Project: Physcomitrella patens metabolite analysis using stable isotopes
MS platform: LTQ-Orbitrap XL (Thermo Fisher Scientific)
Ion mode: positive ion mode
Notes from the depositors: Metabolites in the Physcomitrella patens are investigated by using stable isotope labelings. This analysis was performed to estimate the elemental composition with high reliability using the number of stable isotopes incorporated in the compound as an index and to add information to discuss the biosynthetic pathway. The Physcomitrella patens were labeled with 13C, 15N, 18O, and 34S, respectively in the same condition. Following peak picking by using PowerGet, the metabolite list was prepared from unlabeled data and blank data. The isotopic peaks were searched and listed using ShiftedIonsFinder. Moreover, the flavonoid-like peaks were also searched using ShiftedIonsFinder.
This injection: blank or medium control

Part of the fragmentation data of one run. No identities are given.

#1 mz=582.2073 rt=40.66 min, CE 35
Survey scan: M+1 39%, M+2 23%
<pre>
- 223.060, 4
- 355.087, 12
- 370.956, 100
- 371.939, 15
- 518.799, 11
- 519.815, 2
</pre>

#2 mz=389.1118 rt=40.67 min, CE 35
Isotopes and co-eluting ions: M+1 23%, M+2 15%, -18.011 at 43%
<pre>
- 135.105, 7
- 137.129, 4
- 149.163, 11
- 166.874, 5
- 223.046, 5
- 271.342, 3
- 297.072, 100
- 325.312, 6
- 343.045, 5
- 370.982, 18
</pre>

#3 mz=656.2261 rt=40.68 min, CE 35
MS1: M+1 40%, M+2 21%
<pre>
- 207.175, 13
- 223.102, 22
- 267.067, 10
- 297.058, 6
- 355.085, 59
- 371.093, 100
- 429.086, 10
- 445.055, 30
- 592.360, 6
- 592.965, 7
</pre>

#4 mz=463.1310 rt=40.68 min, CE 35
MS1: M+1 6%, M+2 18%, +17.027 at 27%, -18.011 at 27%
<pre>
- 193.139, 34
- 194.036, 17
- 207.051, 17
- 208.232, 23
- 209.202, 18
- 381.337, 15
- 399.040, 47
- 417.109, 14
- 444.465, 22
- 445.114, 100
</pre>

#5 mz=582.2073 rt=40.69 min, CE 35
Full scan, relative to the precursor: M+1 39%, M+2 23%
<pre>
- 207.113, 2
- 223.222, 4
- 224.002, 2
- 298.109, 3
- 355.041, 12
- 356.124, 17
- 370.880, 55
- 372.039, 100
- 445.855, 4
- 519.672, 19
</pre>

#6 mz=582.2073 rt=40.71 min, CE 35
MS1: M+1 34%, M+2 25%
<pre>
- 223.174, 4
- 355.084, 12
- 356.163, 2
- 370.955, 100
- 371.996, 14
- 518.868, 11
- 536.233, 2
</pre>

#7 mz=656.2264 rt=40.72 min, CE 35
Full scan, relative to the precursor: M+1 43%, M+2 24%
<pre>
- 207.207, 16
- 223.040, 24
- 267.098, 11
- 297.159, 9
- 355.125, 57
- 370.935, 100
- 428.983, 10
- 444.983, 42
- 592.687, 15
- 611.211, 10
</pre>

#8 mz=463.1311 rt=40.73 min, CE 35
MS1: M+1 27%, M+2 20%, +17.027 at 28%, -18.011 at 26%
<pre>
- 193.138, 22
- 195.040, 19
- 207.176, 34
- 208.050, 30
- 209.047, 19
- 370.934, 35
- 399.007, 40
- 422.065, 23
- 444.514, 37
- 445.127, 100
</pre>

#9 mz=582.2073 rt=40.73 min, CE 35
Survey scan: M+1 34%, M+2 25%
<pre>
- 223.092, 5
- 355.153, 10
- 356.113, 15
- 370.946, 50
- 371.974, 100
- 445.750, 5
- 519.332, 5
- 520.036, 10
- 537.299, 6
- 541.919, 3
</pre>

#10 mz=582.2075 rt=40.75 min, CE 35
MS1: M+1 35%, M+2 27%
<pre>
- 223.145, 3
- 296.910, 2
- 355.091, 10
- 370.941, 100
- 372.064, 12
- 518.853, 13
</pre>

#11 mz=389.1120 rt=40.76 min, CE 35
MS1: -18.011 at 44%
<pre>
- 135.177, 7
- 136.083, 4
- 149.086, 10
- 166.793, 4
- 223.114, 5
- 270.327, 28
- 281.034, 5
- 296.963, 100
- 342.961, 6
- 371.212, 14
</pre>

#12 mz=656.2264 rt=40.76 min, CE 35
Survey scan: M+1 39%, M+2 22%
<pre>
- 190.951, 4
- 206.980, 9
- 223.040, 28
- 267.092, 17
- 355.097, 60
- 371.061, 100
- 429.043, 9
- 444.947, 41
- 591.823, 7
- 592.739, 20
</pre>

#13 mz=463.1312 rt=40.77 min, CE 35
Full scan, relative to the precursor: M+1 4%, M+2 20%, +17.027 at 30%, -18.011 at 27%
<pre>
- 192.918, 49
- 194.133, 38
- 195.163, 34
- 207.080, 26
- 208.012, 35
- 209.030, 41
- 371.041, 45
- 399.270, 57
- 400.123, 37
- 445.253, 100
</pre>

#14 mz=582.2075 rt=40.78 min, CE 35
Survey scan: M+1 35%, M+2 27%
<pre>
- 223.171, 3
- 311.325, 2
- 355.007, 8
- 356.211, 19
- 370.940, 50
- 372.041, 100
- 445.851, 2
- 520.005, 12
- 537.164, 3
- 564.909, 4
</pre>

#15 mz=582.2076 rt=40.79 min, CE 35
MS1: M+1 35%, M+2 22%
<pre>
- 223.165, 3
- 355.140, 10
- 370.969, 100
- 372.011, 13
- 518.904, 11
</pre>

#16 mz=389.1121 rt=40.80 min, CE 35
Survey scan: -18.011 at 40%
<pre>
- 135.136, 10
- 136.019, 6
- 137.101, 5
- 149.131, 11
- 166.979, 6
- 223.121, 6
- 270.326, 24
- 296.972, 100
- 370.448, 5
- 371.162, 21
</pre>

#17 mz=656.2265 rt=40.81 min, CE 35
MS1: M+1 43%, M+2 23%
<pre>
- 207.143, 12
- 223.181, 17
- 267.130, 11
- 280.985, 8
- 355.140, 60
- 371.000, 100
- 428.946, 13
- 444.982, 38
- 592.693, 12
- 611.367, 7
</pre>

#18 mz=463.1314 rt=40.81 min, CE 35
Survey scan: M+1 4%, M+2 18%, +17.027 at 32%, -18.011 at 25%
<pre>
- 193.037, 29
- 194.174, 36
- 206.960, 25
- 208.111, 26
- 398.942, 16
- 400.048, 19
- 417.041, 21
- 422.052, 19
- 444.430, 40
- 445.150, 100
</pre>

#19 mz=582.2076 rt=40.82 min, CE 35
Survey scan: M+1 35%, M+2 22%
<pre>
- 223.113, 5
- 224.163, 5
- 354.985, 9
- 356.107, 24
- 369.828, 4
- 371.039, 57
- 372.096, 100
- 519.153, 4
- 519.944, 21
- 537.181, 6
</pre>

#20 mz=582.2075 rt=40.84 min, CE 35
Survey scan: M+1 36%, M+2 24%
<pre>
- 207.182, 2
- 223.112, 3
- 355.061, 10
- 356.082, 2
- 370.957, 100
- 371.993, 14
- 444.915, 2
- 518.816, 13
</pre>

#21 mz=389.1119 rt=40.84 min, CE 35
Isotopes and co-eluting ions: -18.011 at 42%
<pre>
- 135.084, 8
- 136.125, 5
- 137.079, 4
- 149.180, 9
- 166.966, 9
- 223.142, 5
- 281.186, 5
- 296.911, 100
- 343.259, 5
- 371.132, 15
</pre>

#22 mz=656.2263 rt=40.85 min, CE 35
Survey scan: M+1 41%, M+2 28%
<pre>
- 207.125, 8
- 223.147, 21
- 267.129, 8
- 281.230, 7
- 297.156, 5
- 355.100, 60
- 371.098, 100
- 429.046, 7
- 444.972, 30
- 592.437, 18
</pre>

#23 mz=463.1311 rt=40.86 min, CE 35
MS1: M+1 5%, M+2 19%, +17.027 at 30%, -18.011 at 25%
<pre>
- 192.997, 15
- 194.127, 23
- 207.096, 12
- 208.201, 15
- 209.127, 13
- 370.972, 16
- 399.115, 48
- 400.201, 12
- 422.443, 13
- 444.830, 100
</pre>

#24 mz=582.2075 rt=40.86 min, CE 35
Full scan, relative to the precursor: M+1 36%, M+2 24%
<pre>
- 223.064, 4
- 281.049, 3
- 282.134, 4
- 355.151, 11
- 356.178, 22
- 371.050, 56
- 372.044, 100
- 446.020, 3
- 519.847, 26
- 536.934, 6
</pre>

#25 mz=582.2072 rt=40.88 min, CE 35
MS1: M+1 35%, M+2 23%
<pre>
- 223.136, 5
- 281.036, 2
- 355.056, 15
- 356.251, 2
- 370.949, 100
- 372.035, 17
- 518.878, 12
</pre>

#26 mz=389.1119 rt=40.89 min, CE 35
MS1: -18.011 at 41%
<pre>
- 135.012, 7
- 135.997, 8
- 137.148, 6
- 149.019, 14
- 166.825, 7
- 223.249, 8
- 296.940, 100
- 324.944, 6
- 343.186, 7
- 370.908, 22
</pre>

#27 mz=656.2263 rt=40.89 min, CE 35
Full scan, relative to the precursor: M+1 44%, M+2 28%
<pre>
- 207.095, 12
- 223.103, 22
- 267.161, 11
- 297.048, 6
- 355.099, 62
- 370.981, 100
- 428.867, 16
- 444.931, 43
- 592.679, 27
- 638.404, 7
</pre>

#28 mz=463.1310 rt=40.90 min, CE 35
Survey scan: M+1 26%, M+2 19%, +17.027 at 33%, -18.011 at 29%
<pre>
- 193.117, 43
- 194.033, 25
- 207.138, 41
- 208.165, 35
- 208.986, 42
- 399.016, 77
- 416.862, 27
- 421.710, 44
- 444.659, 100
- 445.279, 87
</pre>

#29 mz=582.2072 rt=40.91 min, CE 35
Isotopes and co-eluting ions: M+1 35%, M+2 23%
<pre>
- 223.081, 3
- 355.082, 8
- 356.154, 15
- 370.977, 45
- 371.984, 100
- 519.528, 10
- 520.177, 4
- 537.277, 2
- 564.706, 3
- 565.544, 2
</pre>

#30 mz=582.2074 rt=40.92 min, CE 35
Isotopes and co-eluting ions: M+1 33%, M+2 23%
<pre>
- 223.174, 4
- 281.170, 2
- 355.139, 14
- 356.192, 3
- 370.955, 100
- 371.943, 16
- 444.946, 2
- 518.803, 10
- 519.787, 3
</pre>

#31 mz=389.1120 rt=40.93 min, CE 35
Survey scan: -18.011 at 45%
<pre>
- 135.104, 8
- 136.092, 5
- 149.087, 14
- 166.899, 10
- 223.148, 5
- 280.981, 4
- 296.976, 100
- 325.201, 5
- 343.185, 11
- 370.948, 23
</pre>

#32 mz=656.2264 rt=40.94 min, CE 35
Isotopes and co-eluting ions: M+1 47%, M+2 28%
<pre>
- 191.091, 8
- 207.179, 13
- 223.115, 24
- 267.055, 10
- 296.952, 9
- 355.098, 69
- 370.948, 100
- 429.141, 11
- 444.975, 64
- 592.654, 20
</pre>

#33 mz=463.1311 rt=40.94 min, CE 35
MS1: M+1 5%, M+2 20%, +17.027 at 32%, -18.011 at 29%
<pre>
- 193.237, 16
- 194.177, 24
- 207.131, 24
- 208.171, 15
- 209.151, 23
- 398.697, 19
- 399.414, 27
- 422.179, 14
- 444.341, 32
- 445.165, 100
</pre>

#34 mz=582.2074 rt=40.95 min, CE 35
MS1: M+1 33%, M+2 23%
<pre>
- 223.057, 4
- 355.167, 10
- 356.129, 13
- 370.992, 51
- 371.976, 100
- 446.075, 3
- 518.968, 3
- 519.779, 21
- 537.040, 6
- 542.104, 2
</pre>

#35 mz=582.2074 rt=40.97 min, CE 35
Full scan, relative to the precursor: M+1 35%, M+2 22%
<pre>
- 223.121, 4
- 355.106, 11
- 356.176, 2
- 370.981, 100
- 372.069, 15
- 518.847, 11
</pre>

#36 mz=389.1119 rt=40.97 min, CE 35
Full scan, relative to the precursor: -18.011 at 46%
<pre>
- 133.161, 3
- 135.103, 7
- 136.120, 5
- 137.138, 4
- 149.141, 10
- 223.142, 7
- 296.954, 100
- 325.183, 6
- 343.183, 4
- 371.185, 17
</pre>

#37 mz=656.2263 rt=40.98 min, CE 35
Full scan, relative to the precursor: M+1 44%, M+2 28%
<pre>
- 207.156, 12
- 223.132, 25
- 267.058, 11
- 281.038, 8
- 296.824, 9
- 355.049, 60
- 370.898, 100
- 429.019, 12
- 444.973, 57
- 592.607, 19
</pre>

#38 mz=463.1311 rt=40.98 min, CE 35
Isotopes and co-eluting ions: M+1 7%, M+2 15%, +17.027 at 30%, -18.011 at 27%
<pre>
- 193.031, 23
- 194.218, 27
- 207.077, 20
- 208.104, 12
- 209.052, 19
- 296.918, 22
- 399.198, 35
- 400.161, 18
- 421.983, 23
- 444.965, 100
</pre>

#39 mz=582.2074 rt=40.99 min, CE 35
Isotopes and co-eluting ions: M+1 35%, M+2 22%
<pre>
- 223.168, 6
- 281.105, 2
- 297.893, 2
- 355.185, 7
- 356.180, 13
- 369.225, 2
- 370.963, 48
- 372.019, 100
- 518.923, 3
- 519.932, 20
</pre>

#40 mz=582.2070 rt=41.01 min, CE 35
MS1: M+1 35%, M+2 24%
<pre>
- 223.129, 3
- 281.172, 3
- 355.132, 11
- 356.137, 2
- 370.934, 100
- 371.974, 12
- 518.893, 11
- 520.105, 2
</pre>

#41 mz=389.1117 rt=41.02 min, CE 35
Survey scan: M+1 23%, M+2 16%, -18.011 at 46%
<pre>
- 135.152, 9
- 136.022, 7
- 137.064, 5
- 149.173, 11
- 166.909, 9
- 223.109, 6
- 297.154, 100
- 325.000, 7
- 343.045, 6
- 371.005, 20
</pre>

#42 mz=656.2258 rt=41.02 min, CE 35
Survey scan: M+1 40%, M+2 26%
<pre>
- 191.058, 6
- 207.130, 9
- 223.189, 22
- 355.137, 39
- 371.005, 100
- 429.180, 6
- 444.947, 29
- 592.521, 9
- 593.168, 6
- 611.302, 5
</pre>

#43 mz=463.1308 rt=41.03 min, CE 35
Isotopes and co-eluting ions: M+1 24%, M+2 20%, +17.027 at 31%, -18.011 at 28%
<pre>
- 193.156, 21
- 194.052, 16
- 207.166, 15
- 208.099, 25
- 209.083, 20
- 371.051, 17
- 399.237, 31
- 421.918, 29
- 444.411, 44
- 445.097, 100
</pre>

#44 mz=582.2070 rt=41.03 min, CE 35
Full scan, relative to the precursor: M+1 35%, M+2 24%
<pre>
- 223.182, 4
- 355.062, 10
- 356.058, 15
- 370.965, 52
- 372.067, 100
- 503.806, 2
- 519.959, 15
- 536.609, 2
- 537.447, 2
- 541.930, 2
</pre>

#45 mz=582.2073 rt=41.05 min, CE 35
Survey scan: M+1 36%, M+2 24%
<pre>
- 223.098, 4
- 281.263, 2
- 355.151, 12
- 370.978, 100
- 371.986, 12
- 518.867, 13
</pre>

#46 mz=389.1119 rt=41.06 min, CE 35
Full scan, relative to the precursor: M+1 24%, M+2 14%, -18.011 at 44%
<pre>
- 135.040, 8
- 136.020, 4
- 137.086, 4
- 149.176, 9
- 166.889, 6
- 223.139, 7
- 281.070, 5
- 296.952, 100
- 325.075, 4
- 371.088, 20
</pre>

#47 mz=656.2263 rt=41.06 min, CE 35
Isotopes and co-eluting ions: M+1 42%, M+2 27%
<pre>
- 207.136, 13
- 223.075, 32
- 267.034, 15
- 281.112, 7
- 355.023, 60
- 371.065, 100
- 429.074, 7
- 444.907, 50
- 592.398, 18
- 593.106, 7
</pre>

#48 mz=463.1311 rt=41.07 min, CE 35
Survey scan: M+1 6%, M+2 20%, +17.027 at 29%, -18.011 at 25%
<pre>
- 193.216, 42
- 195.138, 16
- 207.243, 31
- 208.236, 13
- 209.198, 9
- 371.196, 11
- 399.130, 36
- 417.041, 17
- 422.112, 27
- 444.981, 100
</pre>

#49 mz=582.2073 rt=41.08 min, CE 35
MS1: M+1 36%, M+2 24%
<pre>
- 223.102, 3
- 355.013, 9
- 356.150, 18
- 370.960, 47
- 371.990, 100
- 445.954, 3
- 519.800, 19
- 537.240, 3
</pre>

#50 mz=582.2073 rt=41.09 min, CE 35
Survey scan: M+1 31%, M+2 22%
<pre>
- 223.070, 4
- 355.101, 12
- 371.009, 100
- 372.014, 12
- 518.917, 9
</pre>

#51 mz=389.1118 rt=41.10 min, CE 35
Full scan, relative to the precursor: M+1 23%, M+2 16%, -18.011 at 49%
<pre>
- 133.109, 4
- 135.039, 9
- 136.171, 8
- 149.117, 12
- 166.837, 8
- 223.099, 4
- 281.141, 4
- 296.927, 100
- 325.086, 4
- 370.915, 23
</pre>

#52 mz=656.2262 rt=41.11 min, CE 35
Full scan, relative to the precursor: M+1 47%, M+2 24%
<pre>
- 207.086, 13
- 223.031, 26
- 267.123, 20
- 281.015, 7
- 355.113, 71
- 371.129, 100
- 428.996, 12
- 445.018, 44
- 592.470, 17
- 637.794, 5
</pre>

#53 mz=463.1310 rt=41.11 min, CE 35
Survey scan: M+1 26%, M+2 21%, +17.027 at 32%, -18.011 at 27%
<pre>
- 192.985, 23
- 194.080, 37
- 195.154, 25
- 207.160, 27
- 208.072, 16
- 209.215, 19
- 399.099, 53
- 421.901, 27
- 427.160, 28
- 444.989, 100
</pre>

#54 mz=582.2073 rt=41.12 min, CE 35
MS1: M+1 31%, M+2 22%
<pre>
- 207.045, 3
- 224.266, 4
- 282.115, 4
- 355.082, 10
- 356.134, 16
- 369.376, 5
- 370.938, 49
- 372.064, 100
- 519.774, 19
- 565.262, 3
</pre>

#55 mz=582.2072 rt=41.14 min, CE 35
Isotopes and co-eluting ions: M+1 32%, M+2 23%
<pre>
- 223.078, 4
- 355.065, 10
- 356.073, 2
- 370.915, 100
- 371.936, 16
- 518.928, 11
</pre>

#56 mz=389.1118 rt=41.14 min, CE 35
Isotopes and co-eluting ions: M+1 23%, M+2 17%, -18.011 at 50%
<pre>
- 135.077, 9
- 136.119, 7
- 137.051, 4
- 149.191, 14
- 166.932, 5
- 223.162, 5
- 296.928, 100
- 343.142, 7
- 370.370, 3
- 371.038, 22
</pre>

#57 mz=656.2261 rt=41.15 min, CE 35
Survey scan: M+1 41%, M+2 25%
<pre>
- 207.077, 12
- 223.048, 15
- 267.096, 12
- 281.214, 6
- 355.027, 59
- 370.988, 100
- 429.024, 8
- 444.913, 48
- 592.165, 9
- 592.942, 12
</pre>

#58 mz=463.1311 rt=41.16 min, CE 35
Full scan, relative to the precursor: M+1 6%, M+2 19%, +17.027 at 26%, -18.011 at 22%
<pre>
- 193.194, 29
- 194.134, 29
- 195.066, 16
- 207.122, 28
- 208.024, 24
- 209.234, 17
- 308.285, 18
- 399.175, 30
- 422.122, 17
- 444.976, 100
</pre>

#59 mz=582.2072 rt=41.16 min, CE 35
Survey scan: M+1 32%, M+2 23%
<pre>
- 223.135, 7
- 282.049, 3
- 355.171, 6
- 356.170, 14
- 369.160, 3
- 370.977, 53
- 371.916, 100
- 446.080, 3
- 519.864, 12
- 537.204, 3
</pre>

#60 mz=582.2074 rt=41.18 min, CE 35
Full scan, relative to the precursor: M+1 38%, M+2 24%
<pre>
- 223.137, 3
- 281.213, 2
- 355.103, 13
- 356.026, 3
- 370.999, 100
- 371.936, 13
- 518.902, 11
- 519.921, 3
</pre>

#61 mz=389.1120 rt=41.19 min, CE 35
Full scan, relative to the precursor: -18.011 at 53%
<pre>
- 135.164, 10
- 136.067, 8
- 137.104, 8
- 149.122, 19
- 166.887, 9
- 223.163, 5
- 297.094, 100
- 325.305, 6
- 343.248, 7
- 370.936, 31
</pre>

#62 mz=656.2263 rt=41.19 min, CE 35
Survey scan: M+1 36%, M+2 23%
<pre>
- 207.148, 12
- 223.160, 25
- 267.003, 10
- 280.992, 6
- 355.096, 61
- 370.983, 100
- 429.071, 9
- 444.381, 7
- 444.986, 46
- 592.479, 19
</pre>

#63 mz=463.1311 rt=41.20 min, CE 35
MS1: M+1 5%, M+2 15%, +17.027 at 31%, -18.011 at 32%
<pre>
- 194.165, 39
- 207.054, 29
- 208.080, 46
- 209.082, 31
- 381.330, 28
- 399.229, 55
- 400.096, 33
- 417.106, 36
- 444.416, 39
- 445.091, 100
</pre>

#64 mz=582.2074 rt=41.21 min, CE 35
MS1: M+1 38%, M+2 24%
<pre>
- 223.080, 6
- 355.096, 7
- 356.205, 17
- 371.160, 68
- 372.055, 100
- 519.038, 5
- 519.892, 20
- 537.060, 6
- 538.031, 3
- 565.442, 3
</pre>

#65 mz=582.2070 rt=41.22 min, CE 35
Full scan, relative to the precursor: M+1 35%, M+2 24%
<pre>
- 223.159, 4
- 355.102, 11
- 356.141, 2
- 370.974, 100
- 371.968, 14
- 444.921, 2
- 518.868, 12
</pre>

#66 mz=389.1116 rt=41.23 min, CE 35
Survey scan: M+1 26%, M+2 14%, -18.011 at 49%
<pre>
- 135.085, 12
- 136.154, 6
- 137.125, 5
- 149.093, 16
- 166.812, 7
- 223.129, 8
- 297.066, 100
- 324.957, 4
- 343.348, 5
- 371.204, 15
</pre>

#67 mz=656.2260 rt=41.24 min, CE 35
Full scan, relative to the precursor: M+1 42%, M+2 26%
<pre>
- 207.146, 10
- 223.072, 20
- 267.031, 12
- 296.809, 5
- 355.060, 48
- 371.057, 100
- 429.150, 5
- 445.052, 44
- 592.773, 19
- 611.015, 4
</pre>

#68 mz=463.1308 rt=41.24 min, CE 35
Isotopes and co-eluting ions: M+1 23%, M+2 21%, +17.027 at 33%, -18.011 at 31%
<pre>
- 193.111, 29
- 194.100, 22
- 195.092, 14
- 207.145, 14
- 208.219, 20
- 209.208, 11
- 399.092, 46
- 400.115, 19
- 422.113, 11
- 444.952, 100
</pre>

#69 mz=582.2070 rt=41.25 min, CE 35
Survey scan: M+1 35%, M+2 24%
<pre>
- 223.067, 3
- 355.021, 10
- 356.115, 19
- 369.227, 3
- 370.983, 55
- 372.022, 100
- 503.779, 3
- 519.744, 22
- 536.828, 5
- 565.351, 4
</pre>

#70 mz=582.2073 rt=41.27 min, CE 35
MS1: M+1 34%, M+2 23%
<pre>
- 223.163, 4
- 355.133, 12
- 370.977, 100
- 372.094, 13
- 518.791, 12
- 519.799, 2
</pre>

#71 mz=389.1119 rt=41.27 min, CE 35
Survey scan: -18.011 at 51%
<pre>
- 135.020, 10
- 136.182, 6
- 137.085, 4
- 149.036, 9
- 166.965, 5
- 223.084, 5
- 296.914, 100
- 325.124, 5
- 343.149, 5
- 370.958, 20
</pre>

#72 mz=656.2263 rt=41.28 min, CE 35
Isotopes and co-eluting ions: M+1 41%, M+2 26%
<pre>
- 191.084, 7
- 207.145, 14
- 223.063, 27
- 267.173, 12
- 355.165, 65
- 371.019, 100
- 429.125, 8
- 445.001, 41
- 592.043, 10
- 592.886, 16
</pre>

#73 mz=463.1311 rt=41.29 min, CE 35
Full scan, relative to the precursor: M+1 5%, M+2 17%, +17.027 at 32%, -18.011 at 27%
<pre>
- 193.098, 25
- 194.112, 18
- 195.119, 19
- 207.199, 33
- 208.255, 22
- 399.453, 47
- 416.848, 20
- 422.381, 21
- 444.234, 35
- 445.071, 100
</pre>

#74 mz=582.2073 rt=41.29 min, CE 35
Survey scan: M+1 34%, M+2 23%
<pre>
- 223.086, 5
- 224.135, 4
- 281.081, 4
- 355.079, 12
- 356.175, 17
- 371.115, 78
- 372.010, 100
- 519.710, 19
- 537.263, 3
- 565.450, 4
</pre>

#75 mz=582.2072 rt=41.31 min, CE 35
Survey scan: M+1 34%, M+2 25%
<pre>
- 223.010, 3
- 355.135, 13
- 356.191, 2
- 370.937, 100
- 372.064, 13
- 518.903, 9
</pre>

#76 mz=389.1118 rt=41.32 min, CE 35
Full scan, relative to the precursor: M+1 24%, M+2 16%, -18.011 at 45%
<pre>
- 135.168, 10
- 137.044, 6
- 149.095, 11
- 166.877, 8
- 223.128, 6
- 296.945, 100
- 325.147, 4
- 343.238, 4
- 370.450, 6
- 371.207, 11
</pre>

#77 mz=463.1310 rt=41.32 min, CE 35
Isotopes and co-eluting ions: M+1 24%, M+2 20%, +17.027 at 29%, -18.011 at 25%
<pre>
- 193.134, 22
- 194.087, 22
- 195.123, 19
- 207.059, 17
- 208.146, 22
- 209.068, 24
- 325.302, 14
- 399.214, 13
- 444.287, 10
- 445.119, 100
</pre>

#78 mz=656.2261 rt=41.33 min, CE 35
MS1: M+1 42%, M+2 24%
<pre>
- 207.164, 10
- 223.150, 17
- 267.047, 6
- 281.146, 5
- 296.900, 8
- 355.134, 52
- 371.025, 100
- 428.934, 7
- 445.012, 35
- 592.703, 13
</pre>

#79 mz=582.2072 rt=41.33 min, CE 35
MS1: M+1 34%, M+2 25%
<pre>
- 223.085, 3
- 224.183, 2
- 311.379, 2
- 355.019, 12
- 356.235, 16
- 369.112, 5
- 370.925, 58
- 371.960, 100
- 519.701, 22
- 565.393, 3
</pre>

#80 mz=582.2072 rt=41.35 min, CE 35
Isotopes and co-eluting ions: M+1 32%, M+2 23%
<pre>
- 223.140, 3
- 281.090, 2
- 355.069, 15
- 356.160, 3
- 370.972, 100
- 371.997, 12
- 518.885, 13
</pre>

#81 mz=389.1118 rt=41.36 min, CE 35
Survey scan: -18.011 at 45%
<pre>
- 133.123, 5
- 135.035, 8
- 136.110, 7
- 137.144, 4
- 149.162, 12
- 166.954, 4
- 223.070, 6
- 296.924, 100
- 343.185, 5
- 371.073, 21
</pre>

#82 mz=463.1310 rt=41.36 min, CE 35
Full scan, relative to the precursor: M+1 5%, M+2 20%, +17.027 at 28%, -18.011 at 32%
<pre>
- 193.093, 19
- 194.086, 20
- 195.096, 21
- 207.164, 22
- 208.064, 29
- 371.098, 23
- 399.132, 41
- 400.071, 24
- 422.206, 21
- 445.239, 100
</pre>

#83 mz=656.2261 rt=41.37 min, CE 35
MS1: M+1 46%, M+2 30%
<pre>
- 207.199, 12
- 223.099, 26
- 267.138, 15
- 355.103, 60
- 370.997, 100
- 429.163, 7
- 444.981, 41
- 592.209, 10
- 592.907, 16
- 637.779, 5
</pre>

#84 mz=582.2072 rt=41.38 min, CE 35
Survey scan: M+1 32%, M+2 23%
<pre>
- 223.176, 3
- 224.224, 3
- 355.137, 7
- 356.165, 15
- 370.982, 45
- 371.912, 100
- 519.103, 6
- 519.870, 15
- 537.089, 4
- 565.136, 3
</pre>

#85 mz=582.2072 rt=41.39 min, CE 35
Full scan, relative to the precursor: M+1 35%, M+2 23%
<pre>
- 207.155, 2
- 223.036, 5
- 355.068, 12
- 370.951, 100
- 372.071, 13
- 444.963, 2
- 518.352, 2
- 519.009, 11
</pre>

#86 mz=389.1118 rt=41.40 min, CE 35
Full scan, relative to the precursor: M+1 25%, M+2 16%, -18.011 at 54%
<pre>
- 133.179, 5
- 134.997, 10
- 136.169, 9
- 149.171, 14
- 167.022, 7
- 223.167, 6
- 296.968, 100
- 325.193, 5
- 343.107, 7
- 371.025, 17
</pre>

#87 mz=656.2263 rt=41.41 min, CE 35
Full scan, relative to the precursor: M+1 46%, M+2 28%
<pre>
- 207.040, 11
- 223.012, 26
- 267.060, 12
- 297.051, 7
- 355.161, 65
- 371.032, 100
- 429.073, 7
- 445.134, 30
- 592.359, 12
- 593.164, 8
</pre>

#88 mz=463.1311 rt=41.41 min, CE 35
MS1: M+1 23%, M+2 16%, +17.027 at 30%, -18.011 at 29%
<pre>
- 193.086, 21
- 195.177, 16
- 207.044, 13
- 208.176, 20
- 308.245, 13
- 370.964, 28
- 399.109, 40
- 400.125, 14
- 444.531, 28
- 445.189, 100
</pre>

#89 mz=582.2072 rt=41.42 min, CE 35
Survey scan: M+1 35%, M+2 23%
<pre>
- 223.127, 3
- 224.046, 3
- 355.161, 11
- 356.158, 15
- 369.218, 3
- 370.981, 50
- 372.053, 100
- 519.234, 7
- 519.978, 17
- 537.166, 3
</pre>

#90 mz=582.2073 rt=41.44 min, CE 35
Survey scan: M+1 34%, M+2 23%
<pre>
- 223.076, 4
- 297.096, 2
- 355.088, 11
- 356.268, 3
- 370.984, 100
- 371.964, 13
- 518.900, 14
</pre>

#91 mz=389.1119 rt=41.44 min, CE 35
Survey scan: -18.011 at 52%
<pre>
- 135.030, 10
- 136.155, 7
- 137.132, 6
- 149.107, 12
- 167.084, 9
- 223.104, 6
- 297.026, 100
- 325.144, 5
- 343.014, 5
- 371.043, 20
</pre>

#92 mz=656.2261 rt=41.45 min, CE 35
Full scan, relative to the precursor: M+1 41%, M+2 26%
<pre>
- 207.049, 18
- 223.138, 17
- 267.059, 8
- 281.177, 8
- 355.084, 59
- 370.969, 100
- 428.944, 7
- 444.965, 46
- 592.602, 14
- 611.259, 6
</pre>

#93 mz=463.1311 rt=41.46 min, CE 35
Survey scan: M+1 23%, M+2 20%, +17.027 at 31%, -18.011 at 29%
<pre>
- 193.071, 24
- 194.117, 35
- 194.993, 19
- 208.262, 29
- 209.222, 21
- 371.113, 22
- 381.289, 21
- 399.222, 43
- 421.990, 31
- 444.821, 100
</pre>

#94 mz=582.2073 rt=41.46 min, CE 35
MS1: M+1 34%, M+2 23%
<pre>
- 223.118, 5
- 224.187, 4
- 355.048, 12
- 356.169, 16
- 371.175, 60
- 372.090, 100
- 446.060, 5
- 519.227, 7
- 519.900, 19
- 536.764, 3
</pre>

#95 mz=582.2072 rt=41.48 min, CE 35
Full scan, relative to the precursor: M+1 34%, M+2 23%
<pre>
- 207.100, 2
- 223.135, 5
- 355.095, 12
- 356.103, 2
- 370.953, 100
- 371.953, 12
- 518.936, 11
</pre>

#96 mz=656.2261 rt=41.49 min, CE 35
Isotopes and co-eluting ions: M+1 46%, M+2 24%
<pre>
- 190.946, 5
- 207.122, 18
- 223.130, 24
- 267.069, 15
- 281.064, 6
- 355.158, 67
- 370.938, 100
- 428.953, 11
- 444.999, 39
- 592.542, 21
</pre>

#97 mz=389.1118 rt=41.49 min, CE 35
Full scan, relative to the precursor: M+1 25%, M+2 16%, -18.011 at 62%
<pre>
- 133.120, 4
- 135.117, 8
- 136.152, 7
- 137.126, 4
- 149.128, 10
- 167.117, 6
- 223.066, 7
- 297.022, 100
- 342.979, 4
- 370.920, 22
</pre>

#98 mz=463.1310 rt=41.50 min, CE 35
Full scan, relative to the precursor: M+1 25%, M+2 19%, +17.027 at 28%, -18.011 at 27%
<pre>
- 192.985, 31
- 194.009, 18
- 195.074, 15
- 207.076, 22
- 208.194, 25
- 209.163, 14
- 399.219, 44
- 400.239, 16
- 421.877, 14
- 445.014, 100
</pre>

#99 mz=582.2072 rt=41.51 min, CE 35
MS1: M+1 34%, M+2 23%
<pre>
- 223.166, 3
- 282.258, 4
- 355.090, 12
- 356.201, 17
- 371.126, 76
- 372.033, 100
- 518.829, 3
- 519.912, 24
- 537.455, 4
- 565.168, 3
</pre>

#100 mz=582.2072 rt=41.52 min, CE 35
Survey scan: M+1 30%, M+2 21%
<pre>
- 223.108, 4
- 296.989, 2
- 355.124, 14
- 356.201, 3
- 370.973, 100
- 371.921, 13
- 518.822, 11
</pre>

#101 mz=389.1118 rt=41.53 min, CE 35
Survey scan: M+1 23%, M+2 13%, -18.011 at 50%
<pre>
- 135.062, 14
- 136.048, 7
- 137.066, 6
- 149.097, 9
- 166.951, 8
- 223.077, 8
- 281.135, 5
- 296.997, 100
- 324.963, 5
- 371.097, 20
</pre>

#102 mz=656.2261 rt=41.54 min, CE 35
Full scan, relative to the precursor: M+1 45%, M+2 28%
<pre>
- 207.142, 13
- 223.046, 31
- 267.242, 12
- 281.137, 9
- 296.991, 7
- 355.122, 75
- 371.024, 100
- 429.017, 8
- 444.992, 46
- 592.396, 14
</pre>

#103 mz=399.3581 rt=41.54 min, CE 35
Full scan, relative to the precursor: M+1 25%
<pre>
- 296.335, 100
</pre>

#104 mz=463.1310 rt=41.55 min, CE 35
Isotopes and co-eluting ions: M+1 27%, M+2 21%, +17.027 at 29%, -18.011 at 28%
<pre>
- 192.998, 25
- 194.164, 32
- 207.091, 30
- 209.120, 30
- 210.215, 17
- 381.376, 20
- 399.016, 33
- 399.747, 16
- 416.800, 21
- 444.908, 100
</pre>

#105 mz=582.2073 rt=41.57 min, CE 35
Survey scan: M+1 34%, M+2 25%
<pre>
- 223.113, 3
- 355.057, 15
- 356.219, 2
- 371.040, 100
- 371.970, 14
- 518.302, 2
- 518.922, 11
</pre>

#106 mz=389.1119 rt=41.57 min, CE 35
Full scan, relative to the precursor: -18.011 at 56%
<pre>
- 134.993, 12
- 136.031, 9
- 137.072, 5
- 149.068, 11
- 166.871, 7
- 223.133, 7
- 297.062, 100
- 342.980, 7
- 370.448, 7
- 371.193, 12
</pre>

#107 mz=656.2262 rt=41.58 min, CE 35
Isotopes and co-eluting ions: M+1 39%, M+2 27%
<pre>
- 191.143, 6
- 207.092, 15
- 223.175, 20
- 267.141, 10
- 281.154, 5
- 355.184, 53
- 370.977, 100
- 429.121, 7
- 444.917, 39
- 592.565, 18
</pre>

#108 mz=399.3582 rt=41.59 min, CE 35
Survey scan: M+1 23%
<pre>
- 296.350, 100
- 381.281, 2
</pre>

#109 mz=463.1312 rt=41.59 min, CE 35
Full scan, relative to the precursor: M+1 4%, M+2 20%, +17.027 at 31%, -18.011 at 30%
<pre>
- 193.105, 38
- 194.091, 51
- 207.114, 27
- 209.192, 22
- 381.077, 22
- 399.192, 57
- 400.174, 23
- 417.042, 22
- 421.917, 28
- 445.229, 100
</pre>

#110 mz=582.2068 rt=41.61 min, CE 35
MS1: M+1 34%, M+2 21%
<pre>
- 207.191, 2
- 223.162, 4
- 355.114, 12
- 356.114, 2
- 370.960, 100
- 371.959, 12
- 445.063, 2
- 518.982, 12
- 536.353, 2
</pre>

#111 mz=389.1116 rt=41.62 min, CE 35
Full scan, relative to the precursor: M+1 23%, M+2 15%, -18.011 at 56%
<pre>
- 120.068, 4
- 135.099, 14
- 136.064, 11
- 137.134, 8
- 149.062, 16
- 223.079, 6
- 296.938, 100
- 325.141, 6
- 343.320, 4
- 371.213, 17
</pre>

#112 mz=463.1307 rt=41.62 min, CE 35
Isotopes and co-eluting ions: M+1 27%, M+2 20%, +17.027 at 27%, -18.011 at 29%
<pre>
- 193.156, 26
- 194.098, 29
- 207.067, 26
- 208.086, 21
- 209.178, 20
- 381.231, 25
- 399.082, 17
- 421.969, 16
- 444.508, 17
- 445.178, 100
</pre>

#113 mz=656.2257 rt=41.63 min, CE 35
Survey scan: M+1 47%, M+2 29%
<pre>
- 207.048, 15
- 223.134, 23
- 267.141, 7
- 281.074, 6
- 355.052, 48
- 371.026, 100
- 429.026, 6
- 444.879, 31
- 592.381, 12
- 593.148, 8
</pre>

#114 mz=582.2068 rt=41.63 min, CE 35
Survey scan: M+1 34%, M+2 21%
<pre>
- 223.083, 5
- 355.049, 10
- 356.046, 14
- 370.950, 45
- 372.044, 100
- 445.778, 2
- 519.322, 5
- 520.035, 17
- 536.680, 3
- 537.462, 5
</pre>

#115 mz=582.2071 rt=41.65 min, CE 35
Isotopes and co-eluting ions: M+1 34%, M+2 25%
<pre>
- 207.134, 2
- 223.256, 4
- 281.111, 2
- 297.042, 2
- 355.169, 13
- 356.125, 3
- 370.984, 100
- 372.064, 14
- 518.907, 11
- 519.937, 3
</pre>

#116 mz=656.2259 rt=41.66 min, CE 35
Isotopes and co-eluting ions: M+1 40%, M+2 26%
<pre>
- 207.187, 9
- 223.115, 33
- 267.108, 11
- 297.183, 7
- 355.094, 65
- 371.038, 100
- 429.094, 9
- 445.005, 36
- 592.232, 7
- 592.848, 16
</pre>

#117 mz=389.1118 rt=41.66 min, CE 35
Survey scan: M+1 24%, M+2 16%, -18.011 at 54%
<pre>
- 135.046, 11
- 136.126, 8
- 149.134, 13
- 151.100, 3
- 166.914, 8
- 223.205, 5
- 296.956, 100
- 325.154, 7
- 342.835, 4
- 371.209, 12
</pre>

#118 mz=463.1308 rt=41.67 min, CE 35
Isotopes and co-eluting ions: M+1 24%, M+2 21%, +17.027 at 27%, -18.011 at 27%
<pre>
- 192.959, 38
- 194.156, 27
- 195.073, 13
- 208.119, 23
- 209.156, 12
- 381.359, 21
- 399.232, 30
- 417.495, 17
- 422.009, 16
- 444.958, 100
</pre>
